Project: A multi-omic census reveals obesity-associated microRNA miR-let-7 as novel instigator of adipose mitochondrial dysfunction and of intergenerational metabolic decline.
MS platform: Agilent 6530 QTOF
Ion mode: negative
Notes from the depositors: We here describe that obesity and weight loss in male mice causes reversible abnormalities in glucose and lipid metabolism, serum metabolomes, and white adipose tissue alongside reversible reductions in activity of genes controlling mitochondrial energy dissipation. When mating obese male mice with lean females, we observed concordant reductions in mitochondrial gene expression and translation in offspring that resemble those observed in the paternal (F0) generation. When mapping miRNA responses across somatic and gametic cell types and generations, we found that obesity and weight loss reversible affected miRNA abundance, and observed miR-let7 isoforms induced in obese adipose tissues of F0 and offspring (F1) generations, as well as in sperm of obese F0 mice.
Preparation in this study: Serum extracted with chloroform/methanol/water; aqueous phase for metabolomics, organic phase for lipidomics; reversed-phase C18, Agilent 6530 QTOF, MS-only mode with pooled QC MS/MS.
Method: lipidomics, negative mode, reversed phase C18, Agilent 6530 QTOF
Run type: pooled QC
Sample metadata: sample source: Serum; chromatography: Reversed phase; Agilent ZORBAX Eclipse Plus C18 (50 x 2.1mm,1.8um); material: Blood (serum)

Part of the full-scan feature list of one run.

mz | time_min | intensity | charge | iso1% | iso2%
499.171 | 1.96 | 2.8e3 | - | - | -
480.309 | 1.98 | 1.2e4 | 1 | 32 | -
120.039 | 2.02 | 6.0e3 | - | - | -
248.961 | 2.02 | 3.6e3 | - | - | -
608.392 | 2.06 | 4.5e3 | - | - | -
239.060 | 2.08 | 5.3e3 | - | - | -
313.079 | 2.08 | 3.0e3 | - | - | -
309.204 | 2.12 | 1.2e4 | - | - | -
227.202 | 2.13 | 6.6e4 | 1 | 16 | 2
391.207 | 2.14 | 4.0e3 | - | - | -
359.220 | 2.29 | 5.8e3 | - | - | -
277.217 | 2.30 | 4.1e4 | 1 | 21 | -
389.290 | 2.30 | 2.8e3 | - | - | -
301.217 | 2.35 | 4.8e3 | 1 | 24 | -
335.220 | 2.43 | 5.7e4 | - | - | -
499.224 | 2.43 | 6.0e3 | 1 | 28 | 10
411.206 | 2.43 | 3.6e3 | - | - | -
253.218 | 2.44 | 3.9e5 | 1 | 18 | -
417.223 | 2.44 | 1.7e4 | 1 | 24 | 7
529.423 | 2.44 | 5.2e3 | 1 | 40 | -
389.192 | 2.44 | 2.7e3 | 1 | 26 | -
336.223 | 2.44 | 1.2e4 | - | - | -
611.426 | 2.44 | 4.6e3 | 1 | 37 | 14
493.209 | 2.44 | 3.3e3 | - | - | -
338.197 | 2.45 | 2.5e3 | 1 | 33 | -
581.229 | 2.45 | 2.3e3 | - | - | -
547.307 | 2.45 | 1.0e4 | - | - | -
337.228 | 2.45 | 2.4e3 | - | - | -
575.212 | 2.46 | 2.4e3 | - | - | -
465.304 | 2.46 | 7.0e4 | 1 | 30 | 10
415.306 | 2.47 | 8.6e3 | - | - | -
548.310 | 2.47 | 3.7e3 | 1 | 35 | -
550.284 | 2.47 | 2.4e3 | - | - | -
499.218 | 2.51 | 3.1e3 | - | - | -
156.992 | 2.55 | 3.7e3 | - | - | -
499.175 | 2.63 | 2.3e3 | - | - | -
241.218 | 2.64 | 8.6e3 | 1 | 18 | -
467.318 | 2.64 | 2.6e3 | 1 | 34 | -
479.319 | 2.69 | 2.4e3 | 1 | 34 | -
695.311 | 2.70 | 5.6e3 | 1 | 40 | 14
279.234 | 2.79 | 7.0e5 | 1 | 19 | 3
361.236 | 2.79 | 1.0e5 | 1 | 21 | 4
736.519 | 2.79 | 6.5e4 | 1 | 46 | 18
443.239 | 2.79 | 2.9e4 | 1 | 24 | -
581.454 | 2.79 | 1.3e4 | 1 | 46 | 9
663.457 | 2.79 | 1.0e4 | 1 | 44 | -
525.242 | 2.79 | 8.7e3 | 1 | 29 | 9
818.521 | 2.79 | 4.7e3 | 1 | 62 | 18
437.222 | 2.79 | 4.5e3 | - | - | -
745.461 | 2.79 | 4.5e3 | 1 | 47 | -
415.208 | 2.79 | 4.0e3 | 1 | 20 | -
711.457 | 2.79 | 3.6e3 | 1 | 56 | 17
519.224 | 2.79 | 3.5e3 | 1 | 31 | -
377.210 | 2.79 | 2.9e3 | 1 | 25 | -
364.214 | 2.79 | 2.4e3 | 1 | 32 | -
327.233 | 2.80 | 1.1e5 | 1 | 25 | 3
409.236 | 2.80 | 2.1e4 | 1 | 30 | 5
629.454 | 2.80 | 6.3e3 | 1 | 49 | -
491.240 | 2.80 | 5.1e3 | - | - | -
610.408 | 2.80 | 5.1e3 | 1 | 39 | 11
607.244 | 2.80 | 3.0e3 | - | - | -
303.233 | 2.82 | 1.4e5 | 1 | 22 | 2
385.236 | 2.82 | 2.3e4 | 1 | 26 | 5
605.454 | 2.82 | 7.0e3 | 1 | 46 | -
467.239 | 2.82 | 5.5e3 | 1 | 24 | -
687.457 | 2.82 | 3.7e3 | 1 | 34 | -
293.178 | 2.87 | 2.3e3 | - | - | -
267.233 | 2.88 | 1.2e4 | 1 | 20 | -
762.534 | 2.88 | 4.6e3 | - | - | -
349.236 | 2.89 | 2.3e3 | - | - | -
489.278 | 2.90 | 2.6e3 | - | - | -
313.079 | 2.93 | 8.0e3 | 1 | 32 | 25
339.233 | 2.96 | 1.9e4 | 1 | 28 | -
605.406 | 2.98 | 3.4e3 | 1 | 43 | -
577.228 | 3.01 | 3.7e3 | - | - | -
698.464 | 3.01 | 3.2e3 | - | - | -
411.250 | 3.01 | 3.0e3 | - | - | -
773.448 | 3.01 | 2.8e3 | 1 | 43 | -
367.247 | 3.01 | 2.4e3 | 1 | 27 | -
391.208 | 3.02 | 3.8e3 | - | - | -
779.464 | 3.02 | 3.8e3 | 1 | 45 | -
255.234 | 3.02 | 8.1e5 | 1 | 19 | 2
337.236 | 3.02 | 1.4e5 | 1 | 19 | -
419.239 | 3.02 | 4.9e4 | 1 | 21 | 4
615.458 | 3.02 | 1.7e4 | 1 | 37 | 10
329.249 | 3.02 | 1.7e4 | 1 | 28 | -
501.242 | 3.02 | 1.6e4 | 1 | 23 | 5
413.223 | 3.02 | 6.2e3 | 1 | 28 | -
495.225 | 3.02 | 6.0e3 | 1 | 28 | -
691.444 | 3.02 | 3.7e3 | 1 | 35 | 14
411.253 | 3.02 | 3.4e3 | 1 | 33 | -
533.455 | 3.03 | 1.4e4 | 1 | 40 | 8
697.461 | 3.03 | 8.3e3 | - | - | -
583.245 | 3.03 | 5.5e3 | 1 | 30 | -
495.226 | 3.03 | 5.1e3 | 1 | 32 | -
353.209 | 3.03 | 4.3e3 | - | - | -
659.230 | 3.03 | 2.8e3 | 1 | 26 | -
305.248 | 3.09 | 2.2e4 | 1 | 25 | -
387.251 | 3.09 | 4.4e3 | - | - | -
417.321 | 3.12 | 2.5e3 | - | - | -
537.379 | 3.12 | 3.4e3 | - | - | -
159.977 | 3.13 | 2.4e3 | - | - | -
590.444 | 3.15 | 7.1e3 | 1 | 42 | -
588.431 | 3.16 | 3.1e3 | - | - | -
329.248 | 3.16 | 1.8e4 | 1 | 24 | 4
411.251 | 3.16 | 3.8e3 | 1 | 31 | -
609.261 | 3.20 | 5.2e3 | - | - | -
1202.249 | 3.20 | 2.9e3 | 1 | 50 | -
201.035 | 3.20 | 2.7e3 | - | - | -
603.243 | 3.21 | 3.4e3 | 1 | 35 | -
661.471 | 3.21 | 3.1e3 | 1 | 43 | 23
749.492 | 3.21 | 1.2e4 | 1 | 45 | 16
439.237 | 3.21 | 8.2e3 | 1 | 27 | -
521.240 | 3.21 | 5.8e3 | 1 | 29 | -
366.229 | 3.21 | 5.1e3 | 1 | 23 | -
379.227 | 3.21 | 5.0e3 | 1 | 36 | 21
889.723 | 3.21 | 3.5e3 | 1 | 67 | 22
281.249 | 3.21 | 1.4e6 | 1 | 20 | 2
363.252 | 3.21 | 2.2e5 | 1 | 21 | 3
445.254 | 3.21 | 6.2e4 | 1 | 25 | 5
585.485 | 3.21 | 3.6e4 | 1 | 40 | 9
667.488 | 3.21 | 3.1e4 | 1 | 38 | 11
527.258 | 3.21 | 1.6e4 | 1 | 29 | -
743.474 | 3.21 | 4.4e3 | 1 | 42 | -
831.494 | 3.21 | 4.3e3 | 1 | 58 | -
971.727 | 3.21 | 3.7e3 | 1 | 64 | 22
825.478 | 3.21 | 3.2e3 | 1 | 53 | 23
461.229 | 3.21 | 2.7e3 | 1 | 27 | -
339.209 | 3.21 | 2.3e3 | 1 | 32 | -
417.223 | 3.22 | 5.7e3 | 1 | 29 | -
393.262 | 3.22 | 2.8e3 | 1 | 30 | -
764.550 | 3.32 | 2.0e4 | 1 | 53 | -
355.265 | 3.32 | 3.7e3 | 1 | 35 | -
846.553 | 3.33 | 2.3e3 | - | - | -
331.264 | 3.37 | 1.8e4 | 1 | 29 | -
413.268 | 3.37 | 3.2e3 | 1 | 25 | -
572.434 | 3.37 | 2.8e3 | 1 | 45 | -
560.434 | 3.37 | 2.2e4 | 1 | 34 | -
269.249 | 3.38 | 1.0e4 | 1 | 20 | -
445.198 | 3.38 | 5.0e3 | - | - | -
602.445 | 3.41 | 1.2e4 | 1 | 42 | -
604.460 | 3.44 | 3.2e4 | 1 | 37 | 13
307.264 | 3.44 | 1.7e4 | 1 | 23 | -
389.274 | 3.46 | 2.8e3 | 1 | 31 | -
313.079 | 3.47 | 3.8e3 | - | - | -
776.500 | 3.49 | 3.1e3 | 1 | 50 | -
776.497 | 3.50 | 3.6e3 | 1 | 44 | 22
575.454 | 3.54 | 5.3e4 | - | - | -
295.264 | 3.55 | 4.7e3 | - | - | -
574.451 | 3.56 | 1.5e5 | - | - | -
576.453 | 3.56 | 1.6e4 | 1 | 24 | 6
656.453 | 3.56 | 4.8e3 | - | - | -
586.450 | 3.57 | 6.0e3 | 1 | 45 | 16
617.463 | 3.59 | 4.3e3 | - | - | -
201.037 | 3.60 | 2.3e3 | - | - | -
616.461 | 3.60 | 1.1e4 | - | - | -
618.476 | 3.62 | 3.7e4 | 1 | 40 | 15
604.461 | 3.64 | 7.1e3 | 1 | 41 | 18
119.125 | 3.67 | 3.2e3 | - | - | -
284.403 | 3.71 | 2.6e3 | - | - | -
671.518 | 3.71 | 2.5e3 | 1 | 58 | -
283.265 | 3.72 | 2.7e5 | 1 | 19 | 2
365.267 | 3.72 | 4.5e4 | 1 | 20 | 4
447.270 | 3.72 | 1.4e4 | 1 | 29 | 5
529.275 | 3.72 | 5.3e3 | 1 | 31 | 9
201.035 | 3.72 | 2.9e3 | - | - | -
611.277 | 3.72 | 2.5e3 | 1 | 37 | 14
589.516 | 3.72 | 3.1e3 | 1 | 51 | -
441.253 | 3.72 | 2.3e3 | 1 | 29 | 24
369.301 | 3.75 | 1.4e4 | 1 | 25 | 5
451.304 | 3.76 | 2.7e3 | - | - | -
397.299 | 3.78 | 3.3e3 | - | - | -
588.466 | 3.86 | 1.1e5 | 1 | 36 | 11
309.280 | 3.86 | 4.5e4 | - | - | -
670.469 | 3.86 | 3.5e3 | 1 | 50 | 18
391.283 | 3.87 | 6.0e3 | 1 | 29 | -
310.283 | 3.87 | 9.1e3 | 1 | 17 | -
630.476 | 3.89 | 3.8e3 | - | - | -
600.465 | 3.89 | 3.7e3 | - | - | -
603.387 | 3.91 | 4.0e3 | 1 | 38 | 15
521.384 | 3.91 | 1.3e4 | 1 | 31 | 10
632.492 | 3.93 | 1.2e4 | 1 | 40 | 14
239.062 | 3.98 | 5.2e3 | - | - | -
641.409 | 3.99 | 5.6e3 | 1 | 40 | 19
733.549 | 4.01 | 4.0e3 | - | - | -
614.481 | 4.02 | 4.3e3 | 1 | 47 | 21
156.993 | 4.04 | 2.7e3 | - | - | -
119.036 | 4.07 | 1.1e5 | 1 | 7 | 1
915.519 | 4.08 | 2.4e3 | 1 | 52 | 23
833.518 | 4.08 | 2.9e4 | 1 | 51 | 15
297.279 | 4.08 | 2.6e3 | 1 | 28 | -
881.518 | 4.14 | 9.8e3 | 1 | 49 | -
857.518 | 4.14 | 1.1e5 | 1 | 48 | -
939.521 | 4.14 | 6.8e3 | 1 | 50 | -
265.148 | 4.14 | 2.6e3 | - | - | -
602.481 | 4.16 | 3.7e4 | 1 | 37 | 13
759.565 | 4.19 | 1.7e4 | 1 | 46 | 13
201.035 | 4.19 | 2.8e3 | - | - | -
841.567 | 4.20 | 2.4e3 | 1 | 65 | 28
859.531 | 4.21 | 2.0e4 | 1 | 43 | -
